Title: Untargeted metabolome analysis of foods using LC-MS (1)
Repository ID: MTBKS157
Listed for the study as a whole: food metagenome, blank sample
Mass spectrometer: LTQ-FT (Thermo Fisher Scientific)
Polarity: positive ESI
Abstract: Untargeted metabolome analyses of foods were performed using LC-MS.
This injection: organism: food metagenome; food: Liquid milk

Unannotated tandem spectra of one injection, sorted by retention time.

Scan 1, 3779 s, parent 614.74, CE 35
(381.151,48);(447.478,100);(524.482,42);(545.889,38);(571.393,75);(597.635,52)

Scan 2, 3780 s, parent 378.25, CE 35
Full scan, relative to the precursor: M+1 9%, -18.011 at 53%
(112.882,13);(123.056,11);(126.987,27);(149.024,22);(151.143,33);(165.192,30);(191.124,19);(205.198,11);(211.261,13);(213.242,20);(220.959,12);(239.233,14);(288.976,36);(299.133,16);(332.093,18);(342.803,100);(347.051,23);(361.299,90)

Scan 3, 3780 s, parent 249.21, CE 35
(117.014,10);(172.955,100);(174.821,12);(193.130,3);(219.209,4);(231.179,13)

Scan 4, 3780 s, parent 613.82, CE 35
(204.989,32);(355.954,30);(428.770,42);(441.324,100);(451.382,84);(559.946,28);(578.062,13);(596.454,31)

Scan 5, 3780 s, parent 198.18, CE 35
(68.895,48);(71.958,40);(81.063,30);(82.884,79);(84.888,13);(85.967,12);(92.950,23);(96.975,100);(100.106,20);(108.931,26);(111.066,22);(114.053,15);(121.083,43);(124.994,24);(128.151,27);(156.895,28);(162.953,11);(180.111,16)

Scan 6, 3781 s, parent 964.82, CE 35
(677.274,100);(740.612,22);(791.589,48);(792.706,14);(922.031,10)

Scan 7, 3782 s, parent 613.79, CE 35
(386.215,27);(455.942,42);(535.200,53);(586.557,13);(595.060,100);(596.332,76)

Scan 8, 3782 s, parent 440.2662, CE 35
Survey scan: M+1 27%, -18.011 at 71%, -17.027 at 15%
(139.155,12);(144.979,8);(147.194,8);(255.194,8);(268.756,9);(299.090,8);(310.221,24);(312.176,9);(367.361,16);(373.384,9);(380.387,7);(387.240,11);(400.103,11);(404.897,17);(407.497,15);(422.289,100);(423.323,10);(426.053,7)

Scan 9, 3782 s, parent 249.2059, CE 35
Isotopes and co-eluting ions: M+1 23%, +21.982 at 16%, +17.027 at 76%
(116.894,10);(172.998,100);(203.044,6);(213.164,3);(230.911,16)

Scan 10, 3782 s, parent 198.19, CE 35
(68.979,24);(79.056,14);(80.923,23);(82.910,100);(85.953,21);(93.073,18);(95.008,31);(96.919,72);(106.964,62);(108.975,17);(110.967,42);(120.976,56);(125.123,24);(127.896,24);(142.099,14);(156.981,29);(177.113,19);(179.935,33)

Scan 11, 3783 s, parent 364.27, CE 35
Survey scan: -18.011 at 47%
(138.878,16);(150.896,9);(165.143,15);(203.113,10);(237.131,17);(250.986,21);(261.320,44);(276.292,21);(285.195,18);(289.058,17);(292.050,21);(305.050,100);(311.035,13);(320.897,27);(323.039,12);(327.893,24);(346.146,43);(347.163,50)

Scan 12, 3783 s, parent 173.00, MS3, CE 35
(58.822,98);(114.884,100)

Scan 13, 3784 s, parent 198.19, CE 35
(68.972,34);(71.919,49);(78.995,46);(82.919,71);(86.076,24);(93.026,73);(94.960,100);(99.887,51);(107.056,35);(108.959,31);(121.065,62);(123.054,18);(123.973,12);(125.025,32);(128.114,36);(138.131,48);(170.070,29);(180.205,31)

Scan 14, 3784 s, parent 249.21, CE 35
(100.944,4);(114.921,21);(173.036,100);(174.952,8);(191.130,3);(206.181,4);(230.978,15)

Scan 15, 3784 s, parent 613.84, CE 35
(297.251,23);(425.203,52);(433.452,52);(442.005,29);(456.775,27);(539.326,56);(551.434,100);(565.400,49)

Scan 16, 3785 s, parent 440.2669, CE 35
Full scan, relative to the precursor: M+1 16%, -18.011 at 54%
(159.071,100);(167.201,63);(194.119,23);(317.307,27);(353.425,68);(391.249,37);(400.054,50);(409.441,92);(422.463,63)

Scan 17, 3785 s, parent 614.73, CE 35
(273.672,100);(303.907,12);(493.145,22);(521.250,11)

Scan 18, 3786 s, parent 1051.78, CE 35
(707.363,92);(936.736,100);(1033.728,19)

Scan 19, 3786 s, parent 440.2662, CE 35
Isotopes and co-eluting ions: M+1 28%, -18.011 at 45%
(195.104,30);(207.123,33);(219.142,19);(261.278,50);(333.222,49);(345.057,49);(352.948,6);(368.436,36);(369.412,16);(398.927,68);(404.371,7);(405.224,43);(408.837,38);(422.138,100)

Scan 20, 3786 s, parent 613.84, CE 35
(310.754,39);(416.197,100);(417.362,12);(423.843,91);(465.119,34);(493.653,63);(549.340,18);(554.253,27);(559.420,78);(562.259,71);(567.441,54);(590.799,73);(595.676,32)

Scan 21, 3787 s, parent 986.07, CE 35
(444.766,4);(475.142,30);(625.385,10);(659.342,22);(668.710,8);(742.597,45);(752.727,22);(783.509,100);(787.741,17);(826.156,65);(859.658,53);(929.698,36);(965.316,63);(968.086,32)

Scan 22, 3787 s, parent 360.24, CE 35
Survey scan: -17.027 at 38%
(137.108,8);(181.089,12);(205.174,8);(209.128,8);(217.244,8);(221.082,9);(231.131,11);(234.943,10);(252.213,17);(270.195,11);(271.247,14);(289.274,47);(307.330,9);(311.039,30);(314.925,12);(325.174,29);(342.243,100);(343.153,44)

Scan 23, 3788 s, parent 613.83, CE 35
(340.035,12);(451.238,66);(484.163,54);(515.358,28);(533.494,82);(585.456,46);(596.669,100)

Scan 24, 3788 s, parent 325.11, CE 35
(268.152,100);(269.273,70);(288.869,5);(307.172,14)

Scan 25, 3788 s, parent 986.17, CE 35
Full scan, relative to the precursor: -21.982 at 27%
(454.159,14);(624.554,35);(731.833,31);(742.498,20);(773.553,48);(792.385,29);(810.888,37);(856.009,11);(899.431,28);(941.621,100);(969.331,81)

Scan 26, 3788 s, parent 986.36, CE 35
(436.487,13);(687.602,7);(712.563,16);(725.068,13);(754.573,3);(823.832,8);(868.009,62);(869.681,52);(881.303,4);(926.827,41);(930.447,4);(942.701,67);(950.146,14);(956.676,36);(962.666,100);(967.564,10);(970.415,4)

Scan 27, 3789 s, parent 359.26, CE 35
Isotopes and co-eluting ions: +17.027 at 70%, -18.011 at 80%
(186.201,3);(247.263,4);(251.210,15);(265.117,4);(277.203,4);(297.137,4);(310.271,8);(314.009,9);(323.311,7);(324.204,6);(325.124,5);(328.218,5);(341.388,100)

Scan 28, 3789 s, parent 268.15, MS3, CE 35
(212.165,100);(256.104,6)

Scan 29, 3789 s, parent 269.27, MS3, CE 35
(212.095,42);(213.168,100);(253.189,9)

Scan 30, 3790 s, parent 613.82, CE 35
(186.994,48);(276.867,40);(311.367,100);(367.349,45);(480.987,92);(506.989,37);(562.116,68);(578.478,19);(585.592,57);(596.111,47)

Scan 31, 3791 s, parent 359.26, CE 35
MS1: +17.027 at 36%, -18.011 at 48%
(172.953,3);(243.205,3);(251.217,9);(323.157,10);(341.186,100)

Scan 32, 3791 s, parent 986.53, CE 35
(562.667,21);(564.361,29);(566.911,18);(602.939,33);(606.475,14);(687.281,36);(720.334,12);(742.783,61);(792.076,87);(794.238,36);(826.398,80);(846.730,24);(871.293,11);(897.456,43);(921.735,54);(929.561,55);(965.809,100);(972.600,13)

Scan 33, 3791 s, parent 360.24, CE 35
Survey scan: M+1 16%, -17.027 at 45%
(183.029,12);(225.191,14);(235.283,42);(252.285,21);(253.117,22);(289.098,38);(293.292,31);(297.200,11);(307.154,19);(309.345,11);(311.312,14);(324.371,39);(325.126,21);(329.278,12);(341.140,11);(342.352,100);(343.232,24);(344.659,13)

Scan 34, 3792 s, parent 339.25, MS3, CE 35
(161.131,6);(173.132,5);(245.283,6);(253.170,4);(303.379,4);(321.315,100)

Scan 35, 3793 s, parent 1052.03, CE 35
(633.294,58);(993.116,100)

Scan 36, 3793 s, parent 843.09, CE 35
(765.484,55);(824.476,100);(825.275,63)

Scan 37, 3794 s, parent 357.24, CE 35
(315.768,5);(321.322,15);(339.246,100)

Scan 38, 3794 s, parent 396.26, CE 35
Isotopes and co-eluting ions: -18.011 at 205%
(120.972,15);(150.818,4);(172.948,5);(261.328,4);(282.251,5);(297.277,9);(298.222,5);(305.944,5);(309.333,8);(311.193,14);(343.292,5);(350.400,12);(353.879,8);(355.035,11);(360.247,12);(376.374,5);(378.259,100);(378.943,19)

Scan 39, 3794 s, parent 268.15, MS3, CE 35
(156.176,3);(212.122,100);(252.094,5)

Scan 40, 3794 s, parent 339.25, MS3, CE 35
(147.147,5);(149.019,7);(173.290,4);(203.146,6);(211.296,4);(219.062,4);(230.796,7);(260.993,6);(268.197,6);(285.239,8);(295.125,5);(303.079,8);(321.298,100)

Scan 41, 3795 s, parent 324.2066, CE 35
(212.081,3);(268.154,100)

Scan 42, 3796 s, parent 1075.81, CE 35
(699.299,69);(802.570,100);(931.575,56);(946.589,17);(1040.062,15)

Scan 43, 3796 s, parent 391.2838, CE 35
(149.128,77);(149.896,87);(167.111,60);(168.035,23);(207.181,24);(218.839,21);(260.063,21);(261.749,19);(263.135,25);(279.071,54);(280.012,100);(307.110,20);(333.405,55);(340.931,61);(342.983,87);(357.087,32);(374.327,58);(383.662,33)

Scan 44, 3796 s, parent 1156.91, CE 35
(713.534,4);(719.390,9);(880.651,9);(990.640,100);(1001.896,9);(1067.706,10);(1128.370,22)

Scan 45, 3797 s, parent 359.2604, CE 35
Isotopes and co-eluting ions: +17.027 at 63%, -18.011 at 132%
(199.131,8);(202.858,7);(219.205,7);(235.081,20);(236.917,10);(247.258,30);(248.855,18);(261.152,9);(289.170,25);(293.260,11);(297.290,8);(300.163,8);(311.166,23);(314.272,9);(314.938,12);(324.797,65);(337.700,15);(342.357,100)

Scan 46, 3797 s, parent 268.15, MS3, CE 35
(212.059,100);(252.162,7)

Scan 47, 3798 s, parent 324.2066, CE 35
(212.131,4);(268.170,100)

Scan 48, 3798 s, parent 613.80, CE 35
(487.155,100);(596.478,50)

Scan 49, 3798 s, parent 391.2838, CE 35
(149.024,85);(150.016,100);(166.974,47);(168.109,15);(179.116,18);(183.191,15);(196.990,14);(260.984,16);(278.834,27);(280.071,80);(301.108,18);(314.129,20);(332.262,14);(343.142,65);(357.135,52);(360.877,15);(374.197,81);(375.082,23)

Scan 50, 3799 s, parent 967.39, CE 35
(321.945,61);(633.190,100);(894.565,99);(939.766,92)

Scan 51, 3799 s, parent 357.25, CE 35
(263.317,3);(321.298,7);(339.258,100)

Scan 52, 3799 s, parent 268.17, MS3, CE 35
(212.058,100);(252.191,7)

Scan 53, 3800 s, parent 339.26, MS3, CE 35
(173.067,5);(189.562,5);(213.181,9);(245.485,5);(265.038,3);(297.123,5);(303.167,5);(321.315,100)

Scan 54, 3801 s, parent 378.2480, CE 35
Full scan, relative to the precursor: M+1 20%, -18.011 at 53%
(113.054,9);(124.944,7);(144.847,26);(151.030,11);(165.038,16);(168.980,11);(187.227,7);(189.190,11);(207.256,8);(209.162,10);(247.281,9);(267.172,7);(280.737,9);(288.958,10);(290.295,15);(342.754,67);(360.156,100);(360.899,33)

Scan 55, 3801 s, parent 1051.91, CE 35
(441.137,82);(707.481,51);(774.101,26);(901.839,33);(955.953,43);(1005.614,100);(1016.368,54)

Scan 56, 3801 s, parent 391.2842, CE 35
(143.093,13);(148.978,100);(149.955,16);(151.162,13);(166.870,26);(241.126,10);(250.184,14);(253.168,12);(273.117,25);(278.870,28);(280.080,55);(296.752,13);(318.229,10);(343.120,39);(356.160,9);(357.081,25);(374.133,20);(384.218,21)

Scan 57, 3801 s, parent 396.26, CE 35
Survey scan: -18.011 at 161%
(276.849,17);(299.012,24);(336.133,12);(378.285,100)

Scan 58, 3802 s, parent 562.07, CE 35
(262.243,23);(309.677,15);(314.284,36);(387.878,15);(391.420,27);(436.213,58);(504.261,36);(513.207,35);(523.882,100);(544.291,27);(553.219,96)

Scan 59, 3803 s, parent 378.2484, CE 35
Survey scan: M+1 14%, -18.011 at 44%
(110.916,15);(133.059,12);(144.952,16);(150.980,10);(165.112,21);(167.083,12);(175.065,11);(179.119,12);(182.198,12);(215.053,16);(284.274,17);(288.257,11);(305.749,18);(329.248,52);(342.353,26);(343.093,47);(360.155,100);(361.106,88)

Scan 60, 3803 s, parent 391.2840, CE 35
(148.925,91);(150.074,35);(153.174,15);(154.967,14);(156.925,14);(166.841,42);(167.987,29);(177.122,18);(217.037,15);(260.265,19);(261.819,38);(273.138,16);(279.221,60);(279.866,88);(306.112,16);(343.115,27);(374.427,100);(375.341,15)

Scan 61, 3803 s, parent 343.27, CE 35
(243.197,3);(249.196,3);(307.305,13);(325.213,100)

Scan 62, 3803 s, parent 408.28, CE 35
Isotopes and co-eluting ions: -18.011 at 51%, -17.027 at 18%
(151.173,16);(223.113,17);(241.043,16);(254.131,12);(263.958,53);(265.233,14);(291.889,15);(337.128,26);(341.126,27);(345.184,33);(355.080,30);(358.930,46);(371.853,12);(373.028,30);(377.144,12);(390.147,100);(390.997,69);(391.660,40)

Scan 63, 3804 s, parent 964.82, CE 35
(315.090,5);(350.273,6);(405.215,4);(505.223,4);(701.068,3);(800.545,7);(857.027,40);(868.221,4);(902.558,31);(915.618,47);(937.557,6);(942.052,100)

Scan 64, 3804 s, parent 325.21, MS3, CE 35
(110.723,5);(122.520,9);(125.170,5);(129.345,5);(151.090,8);(154.959,6);(178.744,20);(182.941,5);(193.244,9);(211.165,12);(233.170,4);(239.219,7);(241.174,5);(245.382,9);(247.335,13);(265.170,7);(305.254,12);(307.280,100)

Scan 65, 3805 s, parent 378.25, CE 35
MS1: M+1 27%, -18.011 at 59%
(108.961,17);(141.048,18);(151.117,26);(153.083,28);(172.811,12);(189.160,50);(206.983,46);(209.207,16);(216.813,35);(245.280,38);(288.096,15);(289.235,12);(311.197,16);(315.116,25);(324.830,21);(332.227,23);(343.106,48);(360.128,100)

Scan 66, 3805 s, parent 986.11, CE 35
(503.047,13);(605.512,13);(673.388,8);(683.812,15);(732.387,32);(742.568,13);(830.673,6);(852.971,4);(874.670,35);(898.284,5);(942.784,9);(947.270,100);(957.012,5);(962.898,32);(965.927,21);(966.783,4)

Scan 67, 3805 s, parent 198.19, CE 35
(79.107,10);(81.003,10);(82.013,6);(82.913,44);(84.107,9);(95.006,19);(96.949,100);(100.041,20);(106.971,15);(110.938,70);(113.976,21);(120.937,26);(124.919,18);(135.130,9);(137.160,4);(138.091,7);(152.052,12);(180.195,29)

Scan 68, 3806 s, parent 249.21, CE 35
(117.100,10);(172.988,100);(174.890,10);(190.957,5);(193.109,4);(207.097,4);(231.073,9)

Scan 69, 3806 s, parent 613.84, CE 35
(315.185,45);(387.468,100);(411.313,43);(485.240,76);(513.561,41);(547.846,62);(551.171,84);(595.401,97)

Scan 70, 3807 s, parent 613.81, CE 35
(443.013,59);(454.283,84);(525.550,82);(526.457,99);(533.092,100);(554.888,92);(557.183,43);(583.854,37)

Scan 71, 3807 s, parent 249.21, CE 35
(100.895,5);(117.007,10);(172.824,100);(191.028,4);(208.772,3);(231.041,17)

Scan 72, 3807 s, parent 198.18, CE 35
(68.917,58);(71.047,19);(80.967,54);(82.931,100);(85.937,23);(93.009,42);(95.117,27);(97.041,99);(106.962,95);(111.078,26);(120.933,61);(125.071,56);(128.109,43);(135.094,20);(137.932,18);(155.989,29);(156.930,18);(163.161,31)

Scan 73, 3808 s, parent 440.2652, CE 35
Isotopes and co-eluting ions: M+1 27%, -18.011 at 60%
(133.135,17);(169.050,34);(172.785,20);(205.049,18);(231.183,49);(237.103,48);(243.194,14);(269.312,26);(343.972,14);(369.224,23);(370.233,27);(380.438,21);(381.898,13);(391.083,18);(405.258,26);(422.257,100);(423.452,33);(431.750,31)

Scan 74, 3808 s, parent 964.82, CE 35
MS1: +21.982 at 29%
(640.634,13);(713.579,100);(741.790,8);(743.609,11);(793.329,10);(818.295,10);(833.059,44);(859.548,42);(928.328,26);(935.099,6);(937.946,10);(942.989,25)
